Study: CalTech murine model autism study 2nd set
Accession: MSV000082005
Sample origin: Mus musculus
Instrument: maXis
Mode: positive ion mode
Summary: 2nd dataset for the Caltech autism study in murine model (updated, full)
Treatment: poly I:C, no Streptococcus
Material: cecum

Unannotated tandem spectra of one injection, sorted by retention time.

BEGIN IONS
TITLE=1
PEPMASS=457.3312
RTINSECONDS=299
107.088 26
119.085 32
133.102 31
145.104 31
147.117 29
161.135 38
177.163 33
185.131 19
187.150 39
201.164 39
205.122 24
205.156 26
215.180 33
219.176 31
439.302 24
440.327 29
455.317 32
457.335 100
END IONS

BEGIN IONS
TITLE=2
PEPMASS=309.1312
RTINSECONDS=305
84.081 7
93.072 6
139.111 13
163.074 8
199.084 6
229.076 7
235.126 6
236.142 6
248.151 6
261.083 9
277.222 6
289.182 7
293.209 8
294.234 7
299.189 8
301.150 7
305.173 7
309.128 100
END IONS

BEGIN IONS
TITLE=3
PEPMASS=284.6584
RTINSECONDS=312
93.070 10
135.082 9
136.121 9
153.092 10
214.107 13
223.117 68
229.019 11
232.122 100
241.133 65
242.127 11
250.133 19
254.145 10
257.139 9
259.142 14
262.147 24
271.148 24
273.148 17
283.154 18
END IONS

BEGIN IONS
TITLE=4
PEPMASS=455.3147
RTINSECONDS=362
109.102 24
145.100 20
149.134 19
159.118 20
161.132 14
165.160 15
173.132 21
177.162 17
187.149 19
199.146 15
203.182 17
291.157 19
385.237 18
419.841 15
427.842 16
437.311 29
453.335 17
455.312 100
END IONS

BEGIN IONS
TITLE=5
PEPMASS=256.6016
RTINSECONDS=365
106.076 14
107.083 30
110.979 14
129.053 13
133.068 24
135.082 100
199.068 17
215.130 15
224.121 14
225.018 31
226.023 19
227.066 15
227.086 15
235.087 14
237.154 14
238.083 14
245.092 30
254.102 25
END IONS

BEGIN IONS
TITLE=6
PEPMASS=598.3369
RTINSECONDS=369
162.055 54
190.049 21
208.060 100
209.064 8
355.262 27
356.265 8
562.324 4
598.336 7
END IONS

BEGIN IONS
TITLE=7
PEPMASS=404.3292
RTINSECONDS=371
110.068 5
135.119 6
159.114 5
213.164 6
285.130 5
303.139 6
331.266 6
331.312 26
355.262 8
358.321 9
369.276 8
373.268 7
384.299 7
385.274 5
387.199 7
389.251 6
402.312 7
404.326 100
END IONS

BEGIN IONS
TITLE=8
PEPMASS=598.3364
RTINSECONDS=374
162.055 31
190.050 12
208.060 100
209.063 9
355.263 23
356.265 5
580.326 7
END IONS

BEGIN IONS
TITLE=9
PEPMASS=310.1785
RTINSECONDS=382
105.067 5
110.070 5
135.119 8
137.129 6
149.127 7
227.063 5
235.155 6
241.159 5
242.188 6
244.162 11
250.151 5
267.193 7
279.233 12
293.227 5
300.191 8
300.688 7
301.206 5
310.179 100
END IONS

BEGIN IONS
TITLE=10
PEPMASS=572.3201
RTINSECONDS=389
158.085 5
218.123 6
238.252 26
286.068 54
287.067 6
423.216 6
480.277 7
481.257 10
495.245 7
509.263 6
510.260 7
541.280 10
554.315 11
569.275 100
569.385 7
570.278 55
570.365 6
572.316 59
END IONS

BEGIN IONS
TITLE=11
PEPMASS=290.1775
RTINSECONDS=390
97.988 15
106.099 15
135.079 16
145.099 16
156.089 16
169.054 25
175.146 19
197.046 15
203.124 16
221.152 20
226.122 24
240.147 23
243.222 17
249.150 40
258.152 71
267.153 56
284.166 17
288.291 100
END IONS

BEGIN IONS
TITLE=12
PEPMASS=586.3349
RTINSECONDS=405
152.066 5
207.004 7
225.014 5
243.028 10
252.269 39
253.270 11
268.056 5
286.069 77
287.066 9
494.289 28
495.288 5
497.286 6
515.301 11
533.318 8
561.308 25
562.312 12
583.393 6
586.333 100
END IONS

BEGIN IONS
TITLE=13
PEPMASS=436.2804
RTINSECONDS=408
119.087 4
147.116 6
149.131 4
155.010 16
163.149 4
165.090 5
187.149 6
191.177 5
264.268 35
265.272 6
282.277 12
383.295 28
384.300 8
401.305 17
402.307 5
418.271 5
419.331 4
436.282 100
END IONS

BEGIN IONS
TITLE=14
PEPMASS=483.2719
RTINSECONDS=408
104.108 15
155.012 7
184.073 31
191.176 4
311.259 100
312.263 13
447.247 9
465.261 6
481.329 13
END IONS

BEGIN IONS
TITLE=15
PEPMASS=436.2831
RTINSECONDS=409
133.100 4
147.120 5
155.011 21
161.133 5
189.162 6
191.179 5
203.182 5
205.197 5
247.175 7
264.269 56
265.274 8
282.280 26
383.293 21
384.295 5
401.310 12
401.339 5
418.266 5
436.282 100
END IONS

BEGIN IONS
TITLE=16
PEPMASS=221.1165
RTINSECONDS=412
105.071 10
130.075 8
133.092 8
134.945 8
137.061 18
137.098 6
145.103 12
147.116 12
165.057 18
179.081 13
180.993 4
187.114 13
193.120 9
215.020 6
221.119 100
END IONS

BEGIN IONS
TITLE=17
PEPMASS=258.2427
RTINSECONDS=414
85.103 7
95.084 5
99.117 4
129.068 4
133.102 6
135.120 9
172.950 5
178.085 6
187.036 9
190.963 5
194.023 4
196.032 5
197.192 7
214.166 6
230.975 4
234.135 5
240.229 9
258.245 100
END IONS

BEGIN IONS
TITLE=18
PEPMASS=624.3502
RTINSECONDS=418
142.028 4
155.010 6
207.005 7
225.016 6
243.027 10
268.056 4
286.069 83
287.073 5
290.285 20
291.288 6
308.293 7
317.060 9
388.262 10
389.264 4
532.306 21
533.304 12
622.026 23
624.351 100
END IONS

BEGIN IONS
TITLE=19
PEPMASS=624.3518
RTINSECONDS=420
98.984 4
109.029 4
165.090 4
184.037 4
207.006 7
225.015 6
243.024 7
286.069 86
287.068 9
290.283 22
291.289 6
308.289 6
388.259 4
532.308 22
533.313 4
606.343 6
622.029 26
624.349 100
END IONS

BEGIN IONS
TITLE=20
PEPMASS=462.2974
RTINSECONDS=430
135.120 15
137.133 10
145.103 11
149.095 21
149.131 9
151.075 16
175.111 14
189.127 15
190.130 14
191.106 9
205.122 10
290.284 30
308.300 15
425.225 9
441.333 10
459.343 10
460.315 9
462.295 100
END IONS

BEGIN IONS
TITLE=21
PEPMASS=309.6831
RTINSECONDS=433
85.102 14
95.083 12
99.082 13
121.102 20
135.114 12
177.162 14
208.118 13
253.178 17
257.145 34
266.151 100
269.159 18
277.153 27
278.172 41
286.159 15
288.684 16
292.230 23
299.180 17
300.188 84
END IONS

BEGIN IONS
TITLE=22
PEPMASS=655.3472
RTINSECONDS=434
98.985 12
109.028 10
127.041 6
155.010 10
173.020 19
183.004 4
207.005 31
225.015 6
243.026 14
281.042 14
317.063 100
318.066 11
563.302 6
END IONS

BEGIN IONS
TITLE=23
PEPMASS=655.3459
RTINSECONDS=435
98.983 11
127.040 5
155.010 7
171.007 6
173.022 12
183.009 4
207.005 26
243.027 8
281.043 17
317.063 100
318.065 8
563.299 9
END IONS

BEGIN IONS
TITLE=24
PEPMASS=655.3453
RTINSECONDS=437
98.985 10
127.039 5
155.011 6
171.005 5
173.022 13
183.004 4
207.005 24
225.015 4
243.027 6
281.041 17
317.064 100
318.069 8
563.297 11
END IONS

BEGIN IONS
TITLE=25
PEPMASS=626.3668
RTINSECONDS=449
101.070 4
184.038 4
207.005 10
225.021 4
243.028 8
286.067 73
287.070 7
292.299 33
293.298 4
310.307 7
339.289 4
390.277 5
534.320 19
608.360 5
623.035 4
623.294 7
623.448 4
626.366 100
END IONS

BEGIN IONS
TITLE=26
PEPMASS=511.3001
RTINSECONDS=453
155.010 6
184.073 21
270.277 6
337.274 34
338.280 9
339.289 100
340.292 28
491.280 4
509.343 5
END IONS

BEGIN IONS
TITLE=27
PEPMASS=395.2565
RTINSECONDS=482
81.070 5
97.102 15
113.001 37
119.086 19
135.080 4
155.008 5
169.026 100
171.032 5
183.040 7
207.211 11
271.150 9
283.264 6
284.261 4
395.255 35
END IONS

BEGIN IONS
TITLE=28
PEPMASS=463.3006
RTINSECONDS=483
95.087 2
98.983 2
127.016 3
155.008 3
156.075 1
162.025 2
165.090 4
183.042 12
186.087 2
201.051 4
203.183 1
263.249 2
337.274 22
338.277 4
445.273 5
460.285 3
461.327 2
463.306 100
END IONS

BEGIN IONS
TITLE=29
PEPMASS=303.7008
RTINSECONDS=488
97.990 11
116.003 4
161.047 5
161.130 5
179.056 5
189.164 5
212.237 9
251.166 8
260.172 11
272.181 4
281.195 16
284.265 4
291.182 5
292.194 100
292.694 27
293.192 7
301.198 6
END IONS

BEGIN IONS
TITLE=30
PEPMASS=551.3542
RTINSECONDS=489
199.092 1
409.343 2
425.207 1
465.249 2
548.343 2
548.407 2
549.374 23
551.355 100
END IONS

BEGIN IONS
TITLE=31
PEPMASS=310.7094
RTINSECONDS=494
95.086 5
97.991 10
135.117 9
147.108 6
231.156 13
240.165 42
249.169 21
258.175 6
264.268 6
266.155 21
288.195 8
292.264 66
293.267 12
296.699 8
299.201 100
299.707 16
308.207 27
308.705 9
END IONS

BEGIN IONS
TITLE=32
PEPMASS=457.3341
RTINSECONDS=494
439.321 4
455.254 24
455.335 100
457.339 6
END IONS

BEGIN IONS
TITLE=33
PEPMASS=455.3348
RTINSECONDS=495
115.037 3
121.099 1
123.118 1
133.084 1
159.118 1
177.163 2
203.182 1
215.179 1
219.170 1
363.288 1
396.341 1
439.317 1
441.316 1
452.382 1
453.257 1
453.321 1
455.334 100
END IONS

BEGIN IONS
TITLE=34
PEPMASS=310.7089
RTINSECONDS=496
97.994 7
109.104 5
123.118 7
135.118 9
148.085 5
231.158 11
240.163 48
249.141 6
249.171 23
287.690 9
292.263 23
296.701 10
299.201 100
299.251 5
299.701 36
300.204 9
308.206 21
308.710 12
END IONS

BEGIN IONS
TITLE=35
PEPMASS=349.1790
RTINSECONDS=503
107.089 7
123.045 13
149.118 5
151.143 6
158.100 5
171.084 7
177.124 5
179.142 5
203.180 12
233.149 6
292.251 7
301.130 5
304.295 6
313.127 6
347.139 6
347.217 37
347.303 12
349.179 100
END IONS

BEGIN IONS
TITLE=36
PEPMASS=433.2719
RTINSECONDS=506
95.087 9
107.089 6
112.980 6
113.000 38
121.103 8
135.116 6
137.133 6
149.136 6
151.147 4
169.026 100
177.164 5
187.038 32
247.243 36
321.277 4
431.247 5
END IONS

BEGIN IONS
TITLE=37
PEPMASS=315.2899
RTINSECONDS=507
75.043 29
83.088 21
97.102 17
171.047 10
193.168 11
201.088 11
233.063 10
253.260 11
268.097 14
272.298 21
273.158 11
273.298 9
281.241 11
293.936 9
299.257 100
300.263 15
313.281 22
315.292 24
END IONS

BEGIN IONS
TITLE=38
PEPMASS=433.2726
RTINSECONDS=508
85.064 4
95.086 14
109.099 5
113.001 54
121.103 13
135.117 14
137.133 5
149.133 5
162.021 8
164.038 4
169.027 100
187.034 16
247.243 31
248.243 6
321.278 6
413.375 5
418.346 5
431.252 6
END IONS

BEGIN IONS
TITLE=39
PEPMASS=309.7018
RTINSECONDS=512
119.085 10
133.103 6
173.130 11
185.113 6
230.149 25
239.153 25
241.164 6
248.164 32
249.165 7
257.168 10
266.172 10
286.687 15
295.691 17
298.193 100
298.694 33
299.199 24
307.197 33
307.699 10
END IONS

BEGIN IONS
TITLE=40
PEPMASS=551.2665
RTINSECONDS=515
131.071 7
313.273 4
339.291 11
393.201 5
407.215 6
435.218 7
436.228 6
449.233 4
451.254 7
479.206 4
495.275 8
507.240 6
523.271 22
524.274 7
531.307 5
536.229 4
548.308 6
551.265 100
END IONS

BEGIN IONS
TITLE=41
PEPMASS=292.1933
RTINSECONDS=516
93.073 19
95.083 46
109.103 45
110.999 23
123.116 53
131.089 19
133.099 33
137.133 42
151.076 20
192.150 20
242.164 48
243.212 27
245.781 19
251.182 25
281.189 31
289.699 28
290.192 50
292.192 100
END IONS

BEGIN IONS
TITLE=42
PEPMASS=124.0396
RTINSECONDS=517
115.964 6
124.040 100
END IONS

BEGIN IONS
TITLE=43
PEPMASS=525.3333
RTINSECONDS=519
111.117 3
142.026 12
145.087 28
146.090 2
155.008 5
225.052 3
281.074 8
283.259 3
357.271 3
381.360 2
465.339 2
466.343 2
507.313 4
508.304 2
522.336 7
522.834 4
523.361 6
525.341 100
END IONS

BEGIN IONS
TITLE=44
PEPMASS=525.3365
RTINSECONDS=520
137.006 2
142.026 8
145.086 19
146.088 2
159.099 3
225.051 2
271.156 2
281.074 2
381.357 4
465.336 7
492.833 2
504.385 2
506.364 2
507.309 2
522.333 5
522.834 3
523.339 3
525.339 100
END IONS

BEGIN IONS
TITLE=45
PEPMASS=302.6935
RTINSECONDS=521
97.991 9
135.115 4
201.164 4
205.156 4
241.153 4
259.168 7
271.173 6
280.175 10
288.682 14
291.185 100
291.686 26
291.985 5
292.190 18
293.181 6
300.191 10
300.695 11
302.694 6
END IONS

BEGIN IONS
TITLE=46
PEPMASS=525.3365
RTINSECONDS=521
131.071 4
142.026 8
145.087 20
155.010 3
184.074 3
281.077 3
381.345 4
441.323 2
465.335 10
467.344 3
471.328 3
492.350 2
507.302 6
522.343 3
522.826 2
523.298 2
523.356 3
525.339 100
END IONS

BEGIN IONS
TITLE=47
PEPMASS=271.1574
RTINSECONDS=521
95.085 33
97.105 22
123.119 31
128.123 26
148.051 24
149.128 19
163.147 31
172.113 23
212.236 20
219.204 27
230.054 19
237.232 29
240.134 23
242.991 21
247.159 19
249.173 20
258.145 22
271.158 100
END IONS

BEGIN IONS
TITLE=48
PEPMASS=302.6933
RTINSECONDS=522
143.035 8
145.102 7
147.118 8
161.047 9
184.063 8
199.138 8
200.153 7
223.142 7
228.984 9
241.160 11
268.173 9
280.177 21
288.682 7
291.119 7
291.186 100
291.687 63
292.186 9
300.691 10
END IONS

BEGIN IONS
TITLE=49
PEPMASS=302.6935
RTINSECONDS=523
97.992 13
133.095 7
135.116 13
179.062 7
187.151 11
259.166 12
262.170 6
268.174 18
270.880 6
271.177 18
280.181 14
288.685 19
289.693 7
291.185 100
291.688 40
292.190 19
300.192 24
300.687 15
END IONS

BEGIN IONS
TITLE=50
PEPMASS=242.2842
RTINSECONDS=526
96.089 6
97.099 6
110.104 6
125.097 6
149.129 6
150.950 6
157.121 5
168.133 6
168.941 7
172.113 5
175.143 9
181.197 6
215.058 5
222.124 5
230.130 8
231.102 6
233.119 18
242.283 100
END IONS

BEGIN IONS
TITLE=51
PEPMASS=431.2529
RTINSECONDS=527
109.066 4
133.103 7
134.986 4
169.026 15
191.007 14
227.051 4
247.240 5
293.701 4
308.131 5
311.293 4
337.262 6
369.105 3
413.299 6
413.383 8
423.817 4
429.303 7
429.381 5
431.256 100
END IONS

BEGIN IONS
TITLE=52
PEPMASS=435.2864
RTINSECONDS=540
81.071 9
95.085 6
113.001 39
123.045 9
151.075 19
152.080 11
169.026 100
170.028 6
187.036 31
323.289 5
435.291 15
END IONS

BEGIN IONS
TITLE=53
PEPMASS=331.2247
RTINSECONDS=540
98.985 4
148.117 4
149.060 8
157.100 4
161.098 5
172.954 14
185.097 5
192.960 7
195.173 6
199.163 5
263.235 12
282.121 7
286.144 8
293.185 4
303.203 6
310.148 7
312.114 5
331.223 100
END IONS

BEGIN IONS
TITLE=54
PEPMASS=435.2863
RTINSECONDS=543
81.070 8
95.086 9
113.000 46
151.072 5
169.025 100
170.027 6
187.037 26
323.299 6
435.287 25
END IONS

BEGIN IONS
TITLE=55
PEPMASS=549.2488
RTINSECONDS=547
131.069 11
155.010 4
219.175 21
220.174 4
270.277 12
419.212 4
420.232 4
421.237 6
433.201 7
434.211 3
461.197 5
493.256 4
521.255 12
522.259 5
533.327 4
547.304 3
547.372 2
549.249 100
END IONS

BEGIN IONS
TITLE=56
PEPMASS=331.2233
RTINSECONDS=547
121.063 5
212.134 5
248.161 5
257.166 8
266.170 10
268.132 5
275.176 9
278.183 25
280.184 10
286.140 8
286.687 6
289.191 26
289.295 6
289.686 6
309.175 7
316.156 7
329.160 6
331.223 100
END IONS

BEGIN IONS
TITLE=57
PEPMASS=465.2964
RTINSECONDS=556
107.086 5
113.001 32
168.989 6
169.025 55
173.024 6
183.048 7
187.038 6
205.098 4
265.139 4
353.306 100
354.307 15
445.340 5
447.287 32
448.289 6
449.299 6
463.259 5
463.288 5
463.338 6
END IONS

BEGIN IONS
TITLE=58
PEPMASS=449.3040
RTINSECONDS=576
81.070 7
98.985 20
109.100 11
123.116 7
127.018 9
151.072 5
155.011 46
169.027 12
183.042 100
201.054 19
249.255 5
305.282 7
323.296 7
341.308 6
389.346 5
449.303 39
END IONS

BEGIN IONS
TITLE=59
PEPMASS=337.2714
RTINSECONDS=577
112.992 2
130.999 1
135.036 1
140.989 3
163.146 2
167.000 2
174.996 2
189.008 6
202.125 1
226.047 2
227.052 2
240.035 1
301.168 1
306.162 2
317.730 2
335.170 3
335.260 2
337.271 100
END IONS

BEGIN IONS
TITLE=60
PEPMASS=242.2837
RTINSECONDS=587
77.006 4
83.085 4
85.104 5
100.075 5
124.918 5
145.100 5
170.994 5
171.080 4
209.137 5
210.930 4
211.092 5
211.974 4
242.282 100
END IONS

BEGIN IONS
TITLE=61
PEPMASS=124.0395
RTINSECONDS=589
78.033 5
124.038 100
END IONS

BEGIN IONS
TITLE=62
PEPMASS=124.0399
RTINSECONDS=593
82.025 6
100.026 7
115.965 8
124.040 100
END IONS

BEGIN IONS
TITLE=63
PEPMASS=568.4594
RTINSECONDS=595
115.078 4
140.069 3
145.083 4
169.086 12
181.084 4
197.084 4
253.219 5
271.221 3
281.245 2
297.170 4
298.310 52
299.263 4
299.312 10
566.457 3
568.457 100
END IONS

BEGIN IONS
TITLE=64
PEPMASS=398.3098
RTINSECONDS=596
83.087 3
133.101 4
137.059 56
141.162 4
151.076 3
163.075 7
177.089 15
187.152 2
191.106 10
192.110 4
193.124 6
277.220 4
283.248 6
297.210 3
371.240 3
396.271 3
396.319 3
398.309 100
END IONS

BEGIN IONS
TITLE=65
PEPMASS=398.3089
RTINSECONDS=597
81.070 2
137.060 54
138.066 2
163.078 8
177.090 19
191.108 7
275.203 2
283.244 6
319.264 2
398.309 100
END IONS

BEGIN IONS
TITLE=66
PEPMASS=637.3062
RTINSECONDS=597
119.085 5
147.119 8
159.105 7
163.015 6
219.178 5
261.036 4
337.025 29
337.270 7
338.031 9
393.086 29
462.398 5
525.176 12
574.136 5
581.243 59
582.242 17
595.454 4
634.448 8
637.308 100
END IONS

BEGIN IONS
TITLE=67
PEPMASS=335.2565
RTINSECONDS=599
123.122 5
136.077 6
168.002 6
207.121 6
223.103 6
233.152 5
243.075 5
255.062 7
257.249 7
268.271 6
279.223 6
294.233 5
295.203 10
313.205 8
331.214 20
332.220 12
333.288 6
335.256 100
END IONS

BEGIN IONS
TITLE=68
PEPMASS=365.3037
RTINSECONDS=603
121.102 2
177.084 2
219.179 2
309.134 2
337.289 3
363.220 3
363.285 44
365.303 100
END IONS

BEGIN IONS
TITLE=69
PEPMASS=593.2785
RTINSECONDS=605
219.173 4
298.309 5
313.206 4
331.213 7
431.186 6
433.234 6
445.203 4
446.208 5
447.214 8
460.229 9
461.237 10
477.231 4
505.228 6
533.255 34
534.257 7
535.270 4
591.422 6
593.276 100
END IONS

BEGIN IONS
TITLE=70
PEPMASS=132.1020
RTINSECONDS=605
86.097 100
97.015 12
112.019 5
120.027 10
132.104 84
END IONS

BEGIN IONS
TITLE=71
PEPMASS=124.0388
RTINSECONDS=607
117.960 5
124.039 100
END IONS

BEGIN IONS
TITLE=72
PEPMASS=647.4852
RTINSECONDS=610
333.240 8
334.240 4
337.236 87
338.236 12
363.286 5
645.470 6
647.486 100
END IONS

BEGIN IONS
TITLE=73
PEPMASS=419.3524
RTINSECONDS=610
99.121 5
123.043 16
137.060 100
138.063 15
149.096 5
163.073 21
177.089 83
178.090 5
191.106 35
192.111 5
319.266 7
341.176 5
401.338 20
403.357 42
404.358 13
417.335 15
END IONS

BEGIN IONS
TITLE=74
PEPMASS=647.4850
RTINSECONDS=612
211.033 5
243.112 2
333.236 17
337.235 58
338.235 16
339.215 11
339.242 5
357.230 3
363.285 21
364.291 10
365.300 4
603.449 6
626.452 2
644.449 7
645.466 17
645.526 4
647.485 100
END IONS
